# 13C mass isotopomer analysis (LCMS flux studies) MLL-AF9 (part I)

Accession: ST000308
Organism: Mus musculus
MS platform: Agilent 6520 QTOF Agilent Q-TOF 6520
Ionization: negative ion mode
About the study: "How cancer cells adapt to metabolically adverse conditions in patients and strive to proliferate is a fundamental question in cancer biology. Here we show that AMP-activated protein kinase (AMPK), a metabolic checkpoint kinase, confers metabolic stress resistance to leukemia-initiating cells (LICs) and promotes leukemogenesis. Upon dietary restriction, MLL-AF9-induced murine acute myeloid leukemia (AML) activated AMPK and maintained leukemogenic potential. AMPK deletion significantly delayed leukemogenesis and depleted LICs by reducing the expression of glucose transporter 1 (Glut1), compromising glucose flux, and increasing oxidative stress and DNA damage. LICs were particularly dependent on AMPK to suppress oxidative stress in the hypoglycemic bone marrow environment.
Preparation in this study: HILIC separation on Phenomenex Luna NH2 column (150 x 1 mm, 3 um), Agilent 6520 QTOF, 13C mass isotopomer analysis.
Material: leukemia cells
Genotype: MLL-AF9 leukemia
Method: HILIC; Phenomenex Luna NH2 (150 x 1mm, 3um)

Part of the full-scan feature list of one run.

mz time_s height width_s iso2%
115.005 1002 1.7e3 9 -
300.038 1002 1.6e3 10 -
207.069 1002 1.4e3 22 -
300.041 1003 1.9e3 7 -
366.063 1004 2.0e3 10 -
271.158 1004 1.8e3 9 -
380.048 1004 1.7e3 10 -
674.769 1004 1.3e3 7 -
435.980 1005 2.7e3 10 -
304.081 1005 2.4e3 10 -
384.031 1005 1.7e3 9 -
497.982 1005 1.6e3 8 -
437.978 1005 1.6e3 10 -
482.007 1005 1.3e3 10 -
440.026 1006 4.7e3 9 16
307.077 1006 4.1e3 37 -
365.058 1006 3.3e3 10 -
420.008 1006 2.5e3 9 59
400.005 1006 1.9e3 10 -
210.929 1009 2.0e3 4 -
286.912 1009 1.8e3 30 -
168.036 1009 1.5e3 5 -
155.046 1009 1.3e3 7 -
246.060 1010 1.7e3 9 -
244.044 1011 1.3e3 7 -
262.056 1012 3.0e3 9 -
313.905 1012 1.3e3 18 -
327.034 1013 2.0e3 5 -
389.116 1013 1.4e3 10 -
781.324 1014 1.9e3 10 -
319.080 1014 1.9e3 8 21
249.033 1015 3.5e3 12 -
331.100 1015 1.6e3 14 -
261.056 1015 1.3e3 13 -
214.911 1015 1.3e3 20 -
133.012 1015 1.2e3 10 -
136.890 1016 1.8e3 35 -
521.111 1016 1.5e3 17 -
351.052 1017 2.4e3 10 -
515.283 1017 1.6e3 21 -
406.998 1018 1.4e3 10 -
384.994 1019 3.1e3 9 21
445.012 1019 1.5e3 10 -
420.970 1019 1.4e3 9 -
350.049 1020 2.6e3 9 -
425.016 1020 2.3e3 9 -
353.002 1020 2.0e3 6 -
205.034 1021 6.1e3 13 -
207.068 1021 1.7e3 31 -
171.137 1021 1.3e3 14 -
112.011 1022 5.3e3 12 -
85.029 1022 4.2e3 10 -
87.008 1022 3.4e3 10 -
195.030 1022 2.5e3 15 -
154.995 1022 2.1e3 12 -
147.028 1023 5.1e3 11 -
113.015 1023 3.4e3 11 -
410.083 1023 1.9e3 14 -
411.076 1024 5.7e3 11 22
425.090 1024 2.6e3 14 20
372.971 1024 2.2e3 13 -
217.001 1025 3.9e3 67 -
170.044 1025 2.1e3 11 -
160.042 1025 1.8e3 11 -
126.055 1026 5.7e3 10 -
82.066 1026 3.8e3 9 -
201.024 1026 1.5e3 61 -
324.021 1028 2.3e3 4 -
422.089 1030 4.9e3 8 -
519.110 1030 2.7e3 48 -
304.059 1030 1.4e3 13 -
198.953 1030 1.2e3 34 -
237.004 1032 2.1e3 12 -
131.033 1032 1.8e3 7 -
210.930 1032 1.5e3 31 -
472.249 1032 1.5e3 12 -
423.092 1033 1.9e3 23 -
444.238 1033 1.7e3 14 -
452.093 1033 1.4e3 10 -
514.290 1033 1.3e3 19 -
621.034 1034 3.2e3 11 20
210.987 1034 1.2e3 10 -
276.930 1035 3.9e3 47 -
331.918 1035 2.4e3 49 -
389.121 1035 1.4e3 20 -
372.133 1035 1.3e3 24 -
317.097 1035 1.3e3 8 -
217.001 1036 2.9e3 9 -
486.252 1036 1.9e3 14 -
288.064 1036 1.3e3 11 -
272.088 1036 1.3e3 21 -
271.999 1038 3.3e3 9 -
327.030 1038 1.8e3 19 -
344.031 1038 1.5e3 21 -
304.063 1038 1.3e3 8 -
402.994 1039 2.0e3 10 -
616.984 1039 1.5e3 6 -
502.258 1039 1.5e3 25 -
517.264 1039 1.4e3 9 -
345.088 1040 3.3e3 20 -
970.472 1040 1.7e3 10 -
195.809 1040 1.7e3 145 -
616.978 1040 1.7e3 11 -
484.730 1040 1.6e3 11 -
620.018 1041 3.5e3 9 -
444.235 1042 1.6e3 44 -
271.155 1043 2.0e3 10 -
780.022 1043 1.5e3 9 -
249.034 1044 3.8e3 38 -
117.018 1044 1.8e3 10 -
207.068 1044 1.7e3 55 -
652.309 1044 1.4e3 9 -
261.058 1044 1.4e3 13 -
358.157 1044 1.4e3 9 -
390.128 1044 1.3e3 23 -
956.968 1045 1.5e3 18 -
214.913 1045 1.3e3 36 -
274.051 1046 2.8e3 94 -
486.247 1046 1.7e3 57 -
517.273 1046 1.5e3 18 -
435.194 1046 1.3e3 12 -
443.130 1047 3.5e3 79 -
347.086 1047 1.8e3 19 -
293.998 1047 1.5e3 4 -
652.301 1047 1.3e3 10 -
871.405 1048 1.9e3 10 -
196.975 1050 3.3e3 8 -
313.906 1050 1.4e3 8 -
276.047 1050 1.3e3 45 -
329.091 1051 2.0e3 54 -
129.019 1052 3.3e3 11 -
184.983 1052 3.0e3 9 -
308.074 1052 1.4e3 47 -
513.294 1053 2.7e3 235 -
515.283 1053 2.5e3 247 -
489.273 1053 2.2e3 100 -
486.244 1053 1.7e3 7 -
317.096 1053 1.4e3 22 -
517.266 1054 1.7e3 14 -
195.031 1054 1.5e3 29 -
345.089 1055 3.4e3 83 -
358.154 1055 1.6e3 88 -
198.955 1055 1.4e3 42 -
261.054 1055 1.4e3 28 -
431.176 1055 1.3e3 15 -
234.918 1055 1.3e3 32 -
210.931 1056 1.6e3 26 -
422.105 1056 1.4e3 20 -
440.872 1056 1.3e3 40 -
472.247 1058 2.3e3 55 -
389.115 1059 1.3e3 11 -
488.263 1059 1.3e3 6 -
325.032 1060 3.8e3 69 -
336.898 1060 2.4e3 92 -
399.051 1060 1.4e3 46 -
288.066 1061 1.4e3 39 -
415.176 1061 1.3e3 37 -
214.915 1062 1.5e3 11 -
664.323 1062 1.5e3 38 -
488.270 1062 1.3e3 7 -
503.271 1063 2.5e3 76 -
271.156 1063 2.1e3 108 -
444.236 1063 2.1e3 35 -
143.106 1063 1.5e3 89 -
458.222 1063 1.3e3 39 -
475.941 1064 2.9e3 9 53
157.122 1064 2.6e3 270 -
344.031 1064 1.7e3 27 -
459.961 1064 1.3e3 9 -
174.948 1065 2.7e3 18 -
439.964 1065 2.0e3 11 -
513.896 1065 1.7e3 7 -
401.020 1065 1.4e3 9 -
499.279 1065 1.3e3 62 -
330.079 1066 1.6e3 85 -
115.076 1067 1.6e3 91 -
440.128 1068 2.6e3 11 -
283.263 1069 1.6e3 40 -
388.133 1070 2.2e3 13 -
472.249 1070 2.2e3 189 -
314.905 1071 2.4e3 53 -
174.951 1071 2.3e3 23 -
347.091 1072 1.7e3 16 -
344.034 1072 1.3e3 17 -
719.056 1073 3.5e3 10 -
718.806 1073 2.5e3 8 -
390.128 1073 1.5e3 21 -
958.744 1074 1.6e3 10 -
529.287 1075 2.5e3 207 -
516.881 1076 1.9e3 11 -
323.027 1077 1.9e3 9 -
390.124 1077 1.9e3 9 -
514.882 1078 3.3e3 10 -
442.956 1078 1.9e3 12 -
347.082 1078 1.9e3 13 -
424.976 1078 1.8e3 12 -
478.922 1078 1.7e3 10 -
488.272 1078 1.4e3 10 -
217.003 1079 3.9e3 54 -
406.003 1079 2.7e3 9 -
